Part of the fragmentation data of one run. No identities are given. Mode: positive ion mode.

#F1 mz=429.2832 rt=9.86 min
101.058 / 7
103.075 / 6
119.976 / 5
130.164 / 6
131.091 / 6
139.037 / 6
140.082 / 7
149.097 / 9
169.094 / 6
172.931 / 6
187.109 / 5
190.902 / 6
191.111 / 5
200.235 / 7
205.117 / 5
209.137 / 6
222.012 / 6
226.219 / 6
227.204 / 7
248.045 / 7
253.206 / 5
255.247 / 5
261.075 / 6
280.738 / 6
281.098 / 6
313.830 / 6
315.109 / 6
329.811 / 6
334.859 / 6
344.811 / 5
354.153 / 5
354.793 / 5
383.293 / 5
411.309 / 6
427.313 / 12
429.284 / 100

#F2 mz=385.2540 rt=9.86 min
89.056 / 8
106.065 / 8
115.964 / 7
149.128 / 9
152.109 / 8
173.887 / 8
175.131 / 9
182.150 / 8
200.240 / 7
201.242 / 8
212.235 / 8
213.172 / 7
218.187 / 9
233.136 / 9
233.908 / 7
243.073 / 7
244.221 / 11
245.132 / 9
253.107 / 8
255.768 / 12
259.248 / 9
272.260 / 7
285.279 / 7
294.805 / 6
295.816 / 9
309.111 / 6
312.785 / 8
319.070 / 7
337.307 / 8
339.267 / 8
341.280 / 7
346.023 / 9
361.258 / 8
383.274 / 7
383.329 / 7
385.257 / 100

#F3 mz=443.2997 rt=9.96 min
68.032 / 3
103.054 / 5
107.964 / 5
135.076 / 3
135.127 / 8
144.103 / 4
151.018 / 6
153.069 / 4
172.116 / 3
172.140 / 4
177.170 / 4
185.018 / 3
200.238 / 16
201.239 / 8
219.145 / 3
256.171 / 5
270.319 / 4
292.098 / 5
298.046 / 5
299.114 / 4
304.321 / 4
309.212 / 4
311.218 / 3
319.119 / 4
327.163 / 3
336.103 / 3
343.232 / 4
353.670 / 5
359.190 / 4
380.015 / 3
396.409 / 4
403.453 / 3
415.232 / 4
440.399 / 4
441.271 / 3
443.297 / 100

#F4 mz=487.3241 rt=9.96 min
71.094 / 9
111.072 / 6
116.063 / 7
130.162 / 7
144.178 / 15
145.179 / 8
146.124 / 7
163.123 / 7
165.050 / 7
178.108 / 7
182.040 / 6
200.182 / 7
200.242 / 17
201.244 / 6
209.076 / 9
213.244 / 7
214.110 / 9
216.081 / 6
218.140 / 7
228.128 / 8
256.296 / 15
263.080 / 8
270.311 / 8
293.894 / 9
301.905 / 6
309.155 / 6
321.233 / 7
338.817 / 6
432.017 / 6
441.322 / 12
443.333 / 7
445.080 / 7
476.774 / 9
484.295 / 7
485.259 / 8
487.322 / 100

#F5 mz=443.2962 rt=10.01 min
102.092 / 5
102.118 / 7
130.166 / 9
144.100 / 5
151.981 / 7
173.208 / 7
175.065 / 7
179.001 / 7
183.120 / 5
183.849 / 5
191.182 / 6
191.999 / 6
193.022 / 7
200.235 / 21
200.765 / 5
201.240 / 6
203.132 / 11
215.072 / 8
251.015 / 8
253.066 / 7
269.143 / 5
270.318 / 6
283.164 / 7
287.196 / 7
309.313 / 6
326.031 / 6
381.217 / 8
387.210 / 5
397.323 / 7
399.223 / 7
414.811 / 9
415.199 / 6
418.027 / 6
441.071 / 5
441.351 / 6
443.297 / 100

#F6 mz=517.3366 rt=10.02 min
85.096 / 6
130.159 / 13
133.083 / 6
134.087 / 7
140.072 / 6
158.187 / 7
172.214 / 15
186.217 / 7
190.897 / 6
200.237 / 16
201.242 / 14
233.904 / 6
242.284 / 20
243.290 / 9
251.103 / 10
255.233 / 8
256.305 / 7
269.877 / 7
270.319 / 40
280.838 / 7
297.123 / 6
307.105 / 7
331.068 / 8
347.099 / 6
355.185 / 6
363.169 / 21
364.182 / 8
372.819 / 5
395.210 / 6
443.215 / 5
468.279 / 6
475.321 / 7
513.132 / 5
514.421 / 6
515.454 / 6
517.332 / 100

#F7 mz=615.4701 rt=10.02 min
97.985 / 5
117.093 / 5
119.093 / 5
120.857 / 4
129.150 / 7
130.157 / 8
184.205 / 5
186.225 / 16
200.235 / 15
201.242 / 6
205.109 / 4
219.130 / 5
229.053 / 6
239.153 / 5
243.225 / 6
253.234 / 8
261.142 / 7
262.751 / 5
268.824 / 6
269.851 / 4
270.162 / 5
270.315 / 100
271.067 / 7
271.316 / 26
272.067 / 6
272.323 / 4
273.297 / 5
286.829 / 4
449.194 / 4
481.151 / 4
492.898 / 4
530.001 / 5
573.447 / 5
613.272 / 4
613.331 / 9
613.469 / 4

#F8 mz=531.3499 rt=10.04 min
85.050 / 9
98.105 / 6
116.151 / 8
130.162 / 6
144.172 / 6
146.920 / 6
148.881 / 8
172.999 / 7
176.943 / 6
192.132 / 6
194.858 / 7
200.238 / 21
209.099 / 7
213.131 / 6
228.264 / 7
242.295 / 8
247.238 / 6
252.984 / 8
256.304 / 30
259.148 / 7
260.173 / 10
270.316 / 27
271.315 / 9
295.222 / 6
299.355 / 7
307.101 / 7
307.134 / 8
326.089 / 7
342.059 / 8
348.063 / 6
353.203 / 6
361.798 / 7
363.176 / 25
445.709 / 8
485.346 / 10
531.348 / 100

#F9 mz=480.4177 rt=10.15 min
47.001 / 5
63.916 / 5
80.972 / 6
89.006 / 4
98.985 / 100
100.990 / 5
109.101 / 4
113.137 / 6
116.995 / 5
130.159 / 7
131.161 / 5
133.087 / 4
144.177 / 4
178.053 / 4
181.909 / 6
187.229 / 5
189.110 / 4
200.237 / 13
201.244 / 12
204.105 / 4
221.092 / 4
228.107 / 4
242.283 / 18
243.145 / 5
243.283 / 4
253.057 / 4
270.316 / 9
271.277 / 4
271.321 / 4
308.101 / 4
313.287 / 4
331.093 / 4
340.968 / 4
351.979 / 5
447.768 / 4
462.367 / 4

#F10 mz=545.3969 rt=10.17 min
74.011 / 1
99.879 / 1
116.142 / 2
131.827 / 1
142.172 / 1
151.933 / 1
159.056 / 1
159.151 / 1
164.170 / 1
182.043 / 1
186.219 / 1
199.898 / 1
200.194 / 1
200.239 / 100
201.243 / 16
202.243 / 2
242.295 / 1
253.747 / 1
256.315 / 1
270.315 / 35
271.319 / 7
321.207 / 1
397.811 / 1
543.424 / 2

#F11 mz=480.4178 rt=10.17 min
58.018 / 7
98.924 / 12
98.985 / 100
100.986 / 8
130.155 / 8
139.011 / 8
140.011 / 9
140.961 / 11
158.187 / 8
165.165 / 8
169.030 / 8
177.989 / 7
189.236 / 9
198.995 / 8
200.236 / 37
201.243 / 33
202.247 / 9
214.820 / 10
221.006 / 9
239.147 / 9
241.233 / 8
241.937 / 9
242.285 / 40
244.091 / 9
270.315 / 9
283.165 / 13
304.148 / 8
342.232 / 8
357.193 / 8
399.295 / 9
417.296 / 9
424.232 / 9
476.553 / 10
477.286 / 8
478.191 / 9
478.363 / 11

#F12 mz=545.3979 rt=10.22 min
106.040 / 1
116.146 / 2
124.889 / 1
127.134 / 1
127.152 / 1
130.159 / 1
130.984 / 1
135.030 / 1
140.035 / 1
140.174 / 1
146.951 / 1
153.133 / 1
159.832 / 1
172.208 / 1
177.089 / 1
186.220 / 2
188.026 / 1
194.038 / 1
200.064 / 1
200.177 / 1
200.238 / 100
200.871 / 1
201.242 / 19
202.246 / 2
203.248 / 1
238.048 / 1
256.216 / 1
270.263 / 1
270.315 / 34
271.321 / 13
273.160 / 1
543.495 / 1
545.403 / 2

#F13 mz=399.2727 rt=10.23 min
54.046 / 10
82.948 / 5
99.080 / 5
108.087 / 10
118.976 / 9
124.084 / 9
128.147 / 8
130.163 / 14
131.171 / 9
133.972 / 8
135.097 / 6
147.007 / 7
164.989 / 6
165.165 / 7
169.017 / 8
189.001 / 5
193.161 / 10
198.927 / 6
200.243 / 10
201.241 / 8
214.899 / 6
227.180 / 6
255.218 / 6
267.054 / 5
298.348 / 9
322.327 / 5
329.216 / 8
351.953 / 7
352.013 / 7
378.746 / 5
379.313 / 8
380.318 / 5
397.192 / 9
397.376 / 8
397.427 / 7
399.272 / 100

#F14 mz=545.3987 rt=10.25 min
73.900 / 1
88.949 / 1
107.021 / 1
116.142 / 1
124.097 / 1
147.147 / 1
184.079 / 1
186.218 / 1
191.782 / 1
198.009 / 1
199.952 / 1
200.137 / 1
200.162 / 1
200.238 / 100
200.793 / 1
201.242 / 18
217.800 / 1
223.091 / 1
241.227 / 1
242.280 / 2
256.293 / 1
269.713 / 1
269.796 / 1
270.316 / 33
271.319 / 10
272.320 / 2
494.096 / 1
545.407 / 1

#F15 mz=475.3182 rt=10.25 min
80.888 / 1
112.998 / 1
130.158 / 3
139.917 / 1
155.960 / 1
199.115 / 1
200.239 / 100
201.241 / 16
202.247 / 2
242.288 / 4
251.049 / 2
307.114 / 2
363.170 / 3
427.313 / 1
431.337 / 1
453.969 / 1
473.308 / 13
475.316 / 1

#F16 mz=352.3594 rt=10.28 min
86.095 / 4
101.061 / 4
121.102 / 4
130.161 / 7
133.056 / 4
138.134 / 3
151.953 / 3
156.134 / 4
156.962 / 3
158.108 / 5
165.056 / 4
173.073 / 4
175.076 / 4
186.183 / 3
186.239 / 4
187.223 / 4
190.828 / 6
199.899 / 4
200.242 / 7
201.241 / 7
215.012 / 3
228.276 / 3
229.096 / 3
232.081 / 4
241.765 / 4
272.258 / 4
284.289 / 11
284.338 / 4
285.076 / 4
286.049 / 4
302.079 / 4
310.165 / 3
349.173 / 3
350.195 / 3
350.433 / 3
352.357 / 100

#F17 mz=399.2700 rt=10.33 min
114.960 / 7
124.091 / 14
128.140 / 8
130.158 / 14
131.163 / 8
150.984 / 5
157.019 / 9
158.192 / 5
175.042 / 7
175.110 / 7
176.119 / 11
186.987 / 6
198.227 / 7
200.237 / 7
206.146 / 8
214.218 / 6
215.016 / 5
229.276 / 5
230.932 / 7
244.137 / 11
284.833 / 6
295.037 / 7
302.009 / 9
304.324 / 8
309.202 / 4
310.794 / 7
353.061 / 8
353.206 / 6
353.270 / 9
354.366 / 8
379.322 / 8
380.327 / 7
397.189 / 6
397.221 / 6
397.312 / 11
399.272 / 100

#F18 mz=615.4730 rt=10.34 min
105.866 / 4
113.137 / 3
128.147 / 3
130.159 / 3
153.040 / 3
155.090 / 2
155.180 / 3
166.058 / 4
174.151 / 3
183.152 / 4
186.218 / 5
187.237 / 3
193.136 / 3
200.240 / 5
201.238 / 3
204.762 / 3
228.206 / 3
245.145 / 4
270.054 / 3
270.316 / 100
271.320 / 22
272.267 / 3
272.319 / 8
273.166 / 3
304.040 / 3
326.897 / 3
328.376 / 3
328.815 / 3
341.243 / 5
342.379 / 4
349.161 / 3
387.214 / 3
541.902 / 2
562.133 / 3
590.654 / 3
613.340 / 5

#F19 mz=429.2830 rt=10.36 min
97.072 / 7
116.140 / 7
117.076 / 7
117.145 / 8
127.071 / 7
133.060 / 6
133.076 / 5
161.141 / 4
165.093 / 8
179.062 / 8
191.900 / 5
193.086 / 9
195.105 / 5
200.238 / 14
201.168 / 6
201.243 / 6
217.114 / 6
233.163 / 4
241.913 / 5
245.905 / 6
261.162 / 8
270.309 / 7
285.263 / 8
287.270 / 5
307.171 / 6
312.725 / 4
367.252 / 6
372.244 / 5
385.237 / 5
386.346 / 5
389.051 / 6
402.061 / 6
409.291 / 6
427.284 / 6
427.329 / 7
429.281 / 100

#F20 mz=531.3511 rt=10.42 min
93.070 / 6
93.085 / 6
102.094 / 15
105.003 / 7
116.121 / 8
122.110 / 7
131.159 / 12
173.028 / 6
178.026 / 7
186.222 / 8
188.995 / 7
200.238 / 26
201.022 / 6
201.244 / 11
203.079 / 9
213.039 / 7
214.247 / 6
224.132 / 6
228.274 / 13
239.080 / 7
251.122 / 7
256.301 / 35
257.311 / 11
265.245 / 10
270.315 / 66
271.319 / 14
298.349 / 33
299.351 / 7
337.171 / 7
339.284 / 7
407.183 / 7
449.212 / 6
461.295 / 6
509.260 / 7
529.454 / 6
531.350 / 100

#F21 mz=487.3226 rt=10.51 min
72.022 / 6
100.107 / 8
121.998 / 11
123.122 / 6
136.982 / 6
144.175 / 33
145.177 / 8
146.116 / 9
182.053 / 9
184.208 / 10
195.141 / 9
200.238 / 68
201.145 / 13
201.243 / 14
209.079 / 7
214.212 / 7
228.269 / 7
242.293 / 6
252.128 / 9
256.298 / 17
266.148 / 6
270.316 / 12
271.323 / 8
298.334 / 8
334.793 / 7
366.189 / 6
373.172 / 6
410.059 / 7
443.324 / 7
446.036 / 7
482.853 / 5
484.260 / 6
484.798 / 5
485.310 / 6
485.341 / 7
487.326 / 100

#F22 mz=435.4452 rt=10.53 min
116.145 / 2
200.239 / 100
201.241 / 14
270.317 / 18
271.321 / 3

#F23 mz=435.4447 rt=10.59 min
116.146 / 4
200.239 / 100
201.242 / 14
202.243 / 1
270.316 / 20
271.319 / 4

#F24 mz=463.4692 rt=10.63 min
111.123 / 4
116.149 / 5
144.177 / 4
156.124 / 4
157.074 / 4
161.030 / 4
163.042 / 4
169.087 / 4
180.931 / 4
183.998 / 5
186.224 / 6
200.238 / 100
201.238 / 25
202.249 / 4
211.220 / 4
228.038 / 6
228.166 / 4
228.184 / 8
228.269 / 63
229.268 / 8
230.277 / 4
242.280 / 10
256.300 / 5
258.106 / 4
269.111 / 4
270.316 / 14
271.319 / 3
284.342 / 4
292.826 / 3
294.768 / 5
298.347 / 16
299.345 / 9
301.298 / 4
422.171 / 5
460.296 / 4
461.350 / 7

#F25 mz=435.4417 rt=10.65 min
116.143 / 2
186.225 / 1
200.238 / 100
201.241 / 16
270.315 / 17
271.318 / 3

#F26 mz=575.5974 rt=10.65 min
102.126 / 3
116.140 / 5
130.161 / 4
142.995 / 3
144.174 / 4
186.222 / 4
191.107 / 3
195.218 / 3
200.236 / 15
201.239 / 5
228.266 / 10
228.770 / 4
229.274 / 8
232.119 / 4
239.030 / 3
244.230 / 3
244.994 / 3
253.758 / 4
269.971 / 5
270.089 / 4
270.315 / 100
271.319 / 28
272.338 / 4
298.345 / 3
299.357 / 4
300.369 / 4
315.305 / 3
333.143 / 4
465.109 / 4
493.917 / 3
505.165 / 3
530.320 / 4
573.393 / 3
573.505 / 3
574.055 / 3

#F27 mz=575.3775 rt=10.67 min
62.995 / 4
130.160 / 4
144.171 / 4
159.196 / 3
179.837 / 4
186.222 / 12
187.226 / 3
194.012 / 4
199.814 / 3
200.236 / 11
201.242 / 3
202.249 / 4
228.267 / 20
229.274 / 10
242.288 / 3
245.920 / 4
256.298 / 3
263.144 / 4
270.175 / 3
270.316 / 100
270.825 / 3
271.322 / 22
272.319 / 4
273.258 / 4
298.341 / 6
299.359 / 4
408.270 / 3
421.195 / 3
506.087 / 3
521.424 / 4
529.365 / 3
529.452 / 8
532.016 / 4
533.434 / 4
550.248 / 4
575.377 / 48

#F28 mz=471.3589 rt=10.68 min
87.121 / 3
118.091 / 3
122.130 / 2
124.953 / 3
128.144 / 2
130.161 / 3
131.161 / 3
133.829 / 2
151.037 / 3
174.989 / 2
177.117 / 2
177.997 / 3
184.859 / 1
195.919 / 2
199.850 / 2
200.151 / 2
200.238 / 100
200.951 / 1
201.240 / 5
212.852 / 2
214.186 / 2
215.141 / 2
228.272 / 2
236.031 / 2
253.955 / 2
256.298 / 3
270.317 / 3
296.250 / 2
314.315 / 2
358.283 / 2
411.949 / 2
428.296 / 2
432.228 / 3

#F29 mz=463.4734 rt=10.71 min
58.956 / 4
67.067 / 4
72.985 / 4
86.100 / 4
116.146 / 6
130.173 / 6
156.096 / 4
166.909 / 4
175.028 / 4
186.235 / 4
187.223 / 4
195.060 / 4
200.237 / 100
201.242 / 18
202.252 / 4
214.949 / 4
228.268 / 80
228.783 / 4
228.990 / 5
229.269 / 10
270.314 / 19
271.322 / 4
298.346 / 11
299.706 / 4
300.370 / 4
306.186 / 4
309.125 / 6
337.172 / 4
348.240 / 5
389.262 / 5
397.236 / 5
419.243 / 4
441.977 / 4
460.292 / 4
461.162 / 6
461.296 / 6

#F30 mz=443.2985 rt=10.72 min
82.908 / 6
108.045 / 7
130.109 / 5
130.170 / 8
131.168 / 8
172.210 / 9
184.208 / 7
192.079 / 5
199.072 / 6
200.236 / 32
201.238 / 14
203.115 / 3
203.143 / 5
233.934 / 6
242.283 / 5
283.783 / 7
343.394 / 6
373.202 / 5
377.187 / 7
397.292 / 4
398.294 / 5
414.672 / 5
418.758 / 5
440.323 / 6
441.129 / 6
441.227 / 5
441.442 / 5
443.297 / 100

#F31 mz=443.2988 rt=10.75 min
170.171 / 8
190.087 / 8
199.019 / 5
200.238 / 30
201.244 / 11
203.245 / 8
256.317 / 5
269.039 / 8
283.114 / 5
292.856 / 6
305.167 / 7
312.288 / 5
315.077 / 7
325.657 / 12
356.238 / 6
366.657 / 6
393.359 / 6
397.287 / 6
440.336 / 6
441.183 / 6
441.367 / 4
443.297 / 100

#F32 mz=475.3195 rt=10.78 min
116.142 / 5
128.167 / 1
130.159 / 3
200.019 / 1
200.239 / 100
201.242 / 17
242.285 / 16
243.286 / 3
270.312 / 3
473.311 / 8
475.314 / 3

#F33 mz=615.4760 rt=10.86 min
85.041 / 2
86.104 / 3
133.095 / 2
159.847 / 2
183.050 / 2
186.222 / 2
195.127 / 3
200.237 / 10
201.238 / 2
205.103 / 1
212.053 / 2
225.112 / 2
238.064 / 2
241.870 / 2
254.917 / 2
265.209 / 2
268.890 / 2
269.757 / 2
269.859 / 2
270.135 / 1
270.273 / 2
270.317 / 100
270.811 / 2
270.851 / 2
271.062 / 1
271.318 / 25
272.100 / 1
272.321 / 3
284.330 / 2
370.934 / 1
380.198 / 1
473.431 / 2
547.484 / 2
569.457 / 2
597.413 / 1
613.382 / 2

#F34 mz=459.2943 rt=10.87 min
61.067 / 9
66.098 / 6
116.151 / 8
130.163 / 7
138.882 / 7
144.177 / 7
167.012 / 5
184.218 / 7
184.994 / 5
186.225 / 13
187.006 / 8
194.869 / 5
200.011 / 4
200.166 / 4
200.238 / 100
201.244 / 7
202.846 / 7
228.274 / 11
256.303 / 10
270.318 / 20
286.183 / 5
297.268 / 5
298.347 / 15
359.131 / 7
371.110 / 8
382.282 / 6
413.267 / 5
425.368 / 5
441.210 / 4
452.724 / 6
453.791 / 5
457.180 / 7
457.257 / 8
457.315 / 4
459.293 / 29

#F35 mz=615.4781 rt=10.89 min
93.999 / 2
113.017 / 2
122.979 / 2
130.164 / 3
133.085 / 2
135.162 / 2
162.099 / 2
186.220 / 3
188.843 / 2
190.019 / 2
200.239 / 14
202.815 / 2
203.867 / 1
205.121 / 2
225.029 / 1
228.276 / 2
242.287 / 2
243.247 / 2
265.261 / 2
269.105 / 2
269.157 / 2
269.865 / 2
269.968 / 2
270.316 / 100
271.124 / 2
271.322 / 17
272.336 / 3
272.812 / 2
272.970 / 3
273.255 / 2
287.247 / 2
399.268 / 2
485.290 / 2
507.848 / 2
570.430 / 2
613.334 / 3

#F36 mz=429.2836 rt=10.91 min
121.076 / 7
130.160 / 5
133.104 / 7
141.060 / 5
144.189 / 8
164.938 / 4
179.909 / 7
191.114 / 4
195.153 / 5
200.234 / 20
201.243 / 6
219.137 / 5
245.061 / 3
262.191 / 6
263.081 / 4
270.312 / 6
273.160 / 7
307.214 / 7
311.216 / 5
314.729 / 4
341.178 / 4
343.149 / 5
384.240 / 6
427.305 / 4
427.351 / 4
429.286 / 100

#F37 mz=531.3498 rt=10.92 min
95.085 / 6
130.159 / 7
132.989 / 5
147.821 / 5
154.136 / 5
172.057 / 5
177.160 / 5
189.009 / 6
200.239 / 36
212.245 / 5
213.030 / 5
222.943 / 5
228.267 / 12
233.893 / 5
235.114 / 5
241.064 / 5
242.285 / 11
256.304 / 27
262.253 / 5
265.061 / 5
265.248 / 5
269.190 / 5
270.317 / 68
270.888 / 5
271.320 / 22
272.054 / 5
276.875 / 5
298.346 / 48
299.356 / 7
339.183 / 5
339.290 / 7
371.934 / 5
507.459 / 6
529.366 / 6
529.486 / 5
531.351 / 100

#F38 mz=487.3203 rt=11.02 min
95.999 / 3
100.093 / 6
116.146 / 8
130.158 / 6
134.969 / 5
137.062 / 6
138.102 / 6
143.113 / 6
144.172 / 19
145.177 / 6
146.115 / 4
159.030 / 4
190.843 / 5
200.097 / 3
200.235 / 100
201.235 / 18
202.239 / 3
228.268 / 10
244.049 / 5
244.226 / 4
256.303 / 16
259.076 / 3
261.157 / 5
270.271 / 4
270.312 / 17
272.944 / 4
282.020 / 4
282.721 / 4
286.918 / 4
309.207 / 4
338.185 / 5
350.747 / 3
419.188 / 5
485.219 / 6
485.363 / 5
487.320 / 82

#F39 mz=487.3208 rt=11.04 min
90.983 / 5
144.173 / 9
145.178 / 5
154.995 / 3
172.212 / 3
186.223 / 5
191.022 / 4
200.237 / 67
200.826 / 5
201.238 / 7
214.255 / 3
228.270 / 7
230.934 / 5
243.280 / 3
251.115 / 6
256.296 / 13
270.317 / 11
271.328 / 5
273.112 / 5
291.075 / 4
306.129 / 4
353.067 / 4
355.203 / 4
356.868 / 3
397.219 / 3
400.812 / 5
441.337 / 4
453.665 / 4
463.152 / 4
485.291 / 3
485.357 / 5
485.497 / 3
487.320 / 100

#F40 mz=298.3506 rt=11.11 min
54.938 / 1
67.053 / 1
79.900 / 1
90.058 / 1
100.113 / 1
101.117 / 2
102.128 / 7
114.130 / 2
130.161 / 5
130.894 / 1
131.170 / 1
158.014 / 1
176.168 / 1
177.061 / 1
184.213 / 3
184.885 / 1
185.214 / 1
185.913 / 2
186.224 / 78
187.227 / 14
188.228 / 1
190.939 / 1
201.245 / 1
214.255 / 6
215.260 / 2
218.927 / 1
260.776 / 1
264.073 / 1
283.854 / 1
298.350 / 100

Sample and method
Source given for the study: environmental samples
Instrument: maXis
Preparation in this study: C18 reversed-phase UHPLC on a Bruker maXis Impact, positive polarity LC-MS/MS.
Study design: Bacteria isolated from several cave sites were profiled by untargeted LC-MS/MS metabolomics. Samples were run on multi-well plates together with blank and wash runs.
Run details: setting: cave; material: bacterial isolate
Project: Cave Bacteria Metabolic Profiling
Keywords: Cave Bacteria
Repository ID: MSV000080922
